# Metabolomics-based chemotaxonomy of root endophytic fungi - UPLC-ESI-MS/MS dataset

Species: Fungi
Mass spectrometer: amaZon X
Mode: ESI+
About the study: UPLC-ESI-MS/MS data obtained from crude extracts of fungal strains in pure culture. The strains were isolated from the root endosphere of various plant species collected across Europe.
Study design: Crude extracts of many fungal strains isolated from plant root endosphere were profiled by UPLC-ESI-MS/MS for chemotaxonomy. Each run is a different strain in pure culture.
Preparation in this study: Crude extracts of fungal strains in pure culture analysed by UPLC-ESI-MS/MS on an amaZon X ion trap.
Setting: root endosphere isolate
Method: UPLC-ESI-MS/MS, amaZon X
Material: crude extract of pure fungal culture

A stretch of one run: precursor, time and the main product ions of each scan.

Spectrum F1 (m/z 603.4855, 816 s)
483.351 999
484.341 213
523.326 202
524.354 78

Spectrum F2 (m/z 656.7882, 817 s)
313.048 47
313.295 68
357.243 86
415.203 159
427.158 88
447.116 42
595.262 55
639.431 999
640.323 245

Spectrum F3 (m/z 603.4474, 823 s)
395.205 101
427.139 40
439.439 40
483.347 999
484.343 260
523.350 207
584.321 44

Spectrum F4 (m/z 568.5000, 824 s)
327.199 122
357.238 55
371.248 78
550.939 142
551.338 999
552.367 413
553.365 56

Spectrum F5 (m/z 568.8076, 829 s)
283.224 98
311.277 101
327.189 112
371.173 529
523.319 118
549.293 71
550.372 92
551.371 999
552.407 343
553.292 395

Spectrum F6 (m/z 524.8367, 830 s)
177.071 60
270.291 56
283.242 78
327.203 419
506.364 67
507.361 999
508.371 267
509.340 460

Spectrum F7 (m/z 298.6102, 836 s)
139.090 572
175.100 999
199.106 553
213.959 921
215.055 368
229.277 429
238.115 371
250.785 725
255.053 576
279.214 387

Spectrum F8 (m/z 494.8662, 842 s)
242.234 67
270.315 999
271.323 272
283.110 125
477.336 630
478.392 161
479.271 180
484.137 42

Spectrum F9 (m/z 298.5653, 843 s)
199.084 405
211.022 999
225.959 652
228.905 508
239.294 481
241.254 419
252.841 688
254.022 553
279.195 669
280.266 472

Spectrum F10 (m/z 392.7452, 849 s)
113.134 97
149.028 999
150.038 90
167.032 161
195.098 60
260.135 57
279.072 357
281.105 134
375.050 57
375.276 79

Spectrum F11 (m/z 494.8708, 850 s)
239.096 72
270.324 343
271.284 82
283.152 367
449.377 69
453.216 69
476.364 68
477.377 999
478.348 339
479.328 356

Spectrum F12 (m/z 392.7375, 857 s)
149.012 999
150.000 122
167.048 365
251.140 119
260.824 125
267.112 114
279.100 465
281.129 144
373.245 118
375.285 205

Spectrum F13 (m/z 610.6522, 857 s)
268.954 141
284.978 90
355.036 999
356.009 260
357.052 131

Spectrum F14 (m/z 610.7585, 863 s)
268.963 145
284.990 83
355.026 999
355.985 305
356.997 129

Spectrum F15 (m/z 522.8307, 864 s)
270.335 999
271.339 142
309.085 74
421.335 125
478.265 62
505.274 60
506.129 66
506.370 83
512.334 55
514.241 58

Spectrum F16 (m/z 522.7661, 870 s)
271.288 98
296.348 138
297.159 99
298.369 999
299.333 204
311.367 130
503.344 239
504.255 253
505.278 480
507.383 324

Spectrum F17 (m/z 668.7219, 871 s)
283.294 981
284.231 192
311.315 927
312.316 209
327.262 69
537.400 211
538.327 140
593.293 88
650.659 999
651.622 339

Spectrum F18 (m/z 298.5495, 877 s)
130.928 365
133.026 676
142.116 419
242.959 346
254.147 504
263.178 387
268.928 763
279.120 999
279.265 399
281.110 368

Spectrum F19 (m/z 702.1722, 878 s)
223.022 70
268.946 77
355.032 316
371.055 127
429.042 999
430.027 291
445.019 409
446.047 162
666.682 89
667.348 64

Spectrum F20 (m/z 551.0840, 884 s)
283.241 61
296.345 46
298.373 999
341.350 53
534.869 40
535.380 880

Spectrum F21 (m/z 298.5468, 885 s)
141.959 523
142.897 470
174.959 332
191.210 733
197.060 575
219.117 310
254.084 329
254.990 364
266.241 309
279.136 999

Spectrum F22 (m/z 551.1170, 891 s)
283.207 63
298.342 999
299.340 186
313.247 42
533.180 47
534.243 67
535.393 915

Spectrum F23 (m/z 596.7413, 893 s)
176.996 56
327.233 85
339.365 71
341.143 50
343.157 59
371.123 60
578.322 59
579.377 999
580.379 257
581.349 164

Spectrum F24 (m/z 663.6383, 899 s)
283.301 284
284.257 98
489.304 70
495.268 290
496.248 142
551.259 969
552.276 503
607.329 999
608.313 366
647.362 62

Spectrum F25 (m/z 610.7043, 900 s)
268.965 114
284.983 61
355.028 999
356.027 208
357.058 105

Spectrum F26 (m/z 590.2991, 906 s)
283.297 94
323.292 999
324.335 226
571.405 70
572.451 51
573.306 688
573.993 60
574.275 170

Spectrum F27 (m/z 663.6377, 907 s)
255.258 59
283.263 596
284.301 103
489.388 98
495.256 276
496.292 155
551.275 786
552.297 408
607.358 999
608.284 282

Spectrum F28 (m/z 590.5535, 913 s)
255.262 120
283.294 125
284.350 56
323.296 999
324.254 260
571.416 106
572.443 123
573.328 754
574.121 133
574.369 145

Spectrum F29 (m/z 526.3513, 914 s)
177.126 47
221.087 51
283.237 92
327.182 824
328.209 92
507.326 141
508.247 69
509.337 999
510.293 253

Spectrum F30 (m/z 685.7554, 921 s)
405.223 368
428.994 353
430.082 196
515.379 999
536.866 170
666.284 164
667.326 131
668.269 257
669.404 141
675.891 133

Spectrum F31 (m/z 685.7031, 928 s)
429.017 999
429.972 281
431.053 241
511.585 269
515.359 637
565.460 282
621.359 362
640.334 274
671.147 272
683.386 334

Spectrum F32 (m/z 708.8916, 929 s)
551.318 46
552.269 41
607.340 245
608.324 178
609.346 44
663.406 999
664.386 408
665.402 47

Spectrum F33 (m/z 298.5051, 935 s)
131.022 481
177.021 430
241.071 953
252.807 747
257.178 421
278.174 548
279.192 676
280.223 532
281.150 999
282.116 605

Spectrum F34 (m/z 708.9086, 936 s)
552.350 43
607.360 352
608.372 189
663.397 999
664.385 358

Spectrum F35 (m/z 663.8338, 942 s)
495.258 250
496.267 151
497.249 52
551.288 853
552.286 385
553.350 68
607.319 999
608.296 317

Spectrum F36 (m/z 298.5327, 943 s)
155.052 192
207.084 361
224.022 340
225.050 248
236.998 638
252.217 708
252.834 473
268.303 999
281.051 729
283.122 424

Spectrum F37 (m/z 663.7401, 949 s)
495.249 211
496.309 155
551.310 735
552.271 280
553.307 55
607.320 999
608.322 274

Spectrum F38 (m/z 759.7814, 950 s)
233.097 799
425.217 610
429.105 630
482.451 759
483.349 999
548.279 564
562.660 804
577.229 785
614.467 877
732.429 980

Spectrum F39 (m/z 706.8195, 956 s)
290.826 138
311.273 184
323.280 681
551.289 515
587.304 140
607.355 999
663.382 566
689.206 210
690.450 148
701.429 264

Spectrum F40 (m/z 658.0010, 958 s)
233.174 195
281.221 379
309.277 501
459.201 693
598.457 148
638.692 233
639.359 167
640.349 999
641.376 752
646.376 173

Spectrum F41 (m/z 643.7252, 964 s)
233.136 220
309.285 999
310.293 196
407.083 135
459.216 244
503.301 184
625.427 275
627.395 339
631.365 316
631.693 225

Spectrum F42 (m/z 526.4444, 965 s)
283.206 83
297.261 96
327.189 999
328.216 133
507.405 123
508.194 50
508.450 43
509.338 978
510.306 330
511.236 68

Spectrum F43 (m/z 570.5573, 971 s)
281.200 60
309.249 116
315.197 77
323.282 100
371.206 999
372.175 157
425.375 66
552.371 86
553.334 957
554.310 257

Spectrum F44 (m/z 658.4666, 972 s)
233.144 143
262.048 175
281.248 194
309.275 427
330.951 104
459.250 999
460.252 131
640.266 685
641.306 740
642.335 174

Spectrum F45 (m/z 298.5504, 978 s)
107.084 659
132.897 599
146.997 400
148.996 248
219.053 335
243.180 332
268.240 251
279.080 774
279.301 256
281.217 999

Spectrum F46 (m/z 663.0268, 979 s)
233.114 88
283.318 70
440.257 47
495.229 385
496.256 182
551.265 999
552.304 330
607.336 919
608.369 152

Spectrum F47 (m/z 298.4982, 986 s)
121.084 438
158.204 703
195.210 314
221.022 267
228.147 503
228.928 999
252.745 398
253.959 429
279.143 539
281.060 648

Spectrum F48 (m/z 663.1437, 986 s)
283.337 74
291.094 64
465.255 72
495.234 357
496.203 216
543.340 87
551.285 999
552.314 333
607.343 944
608.369 204

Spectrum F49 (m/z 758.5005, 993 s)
266.985 366
282.990 175
298.983 259
323.912 208
324.377 222
355.049 259
414.969 272
429.044 999
430.032 182
502.986 810

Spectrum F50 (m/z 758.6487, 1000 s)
267.001 488
268.985 302
282.977 303
298.982 519
355.062 316
414.993 468
416.041 208
429.053 992
430.038 373
502.977 999

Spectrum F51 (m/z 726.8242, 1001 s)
233.120 162
291.108 72
561.236 94
646.412 80
663.324 128
681.397 999
682.406 275
690.501 91
715.354 91
717.804 88

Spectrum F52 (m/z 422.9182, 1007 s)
134.126 114
148.143 125
239.144 124
322.190 72
336.282 999
337.290 338
350.288 74
351.308 63
405.296 215
407.225 170

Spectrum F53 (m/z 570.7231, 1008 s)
177.151 58
281.216 230
283.182 82
327.165 68
371.169 999
372.231 199
552.371 73
553.376 822
554.378 270
555.352 133

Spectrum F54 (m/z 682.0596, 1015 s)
233.097 999
291.220 582
309.162 320
348.867 489
407.242 646
465.309 385
483.291 507
599.291 705
657.200 509
674.342 438

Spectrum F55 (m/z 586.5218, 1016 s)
474.328 668
475.318 347
476.334 41
530.324 999
531.308 256

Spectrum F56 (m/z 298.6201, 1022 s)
187.004 462
213.240 905
223.991 712
240.147 815
250.272 860
261.303 999
262.804 984
263.263 891
281.176 752
282.897 700

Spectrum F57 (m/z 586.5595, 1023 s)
281.335 67
283.295 57
371.174 53
474.365 637
475.282 271
476.288 65
530.329 999
531.354 307
569.439 90

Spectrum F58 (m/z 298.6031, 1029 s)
155.084 348
177.025 999
213.178 499
217.147 433
251.116 541
252.775 446
261.089 395
279.164 893
280.178 360
280.744 381

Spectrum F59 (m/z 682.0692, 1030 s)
233.117 999
291.137 669
482.285 535
662.374 452
663.376 810
664.395 748
665.245 610
670.273 501
670.939 481
671.906 695

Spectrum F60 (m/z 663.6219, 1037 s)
283.287 40
495.262 344
496.288 192
543.360 47
551.322 831
552.293 392
553.242 42
607.312 999
608.312 253
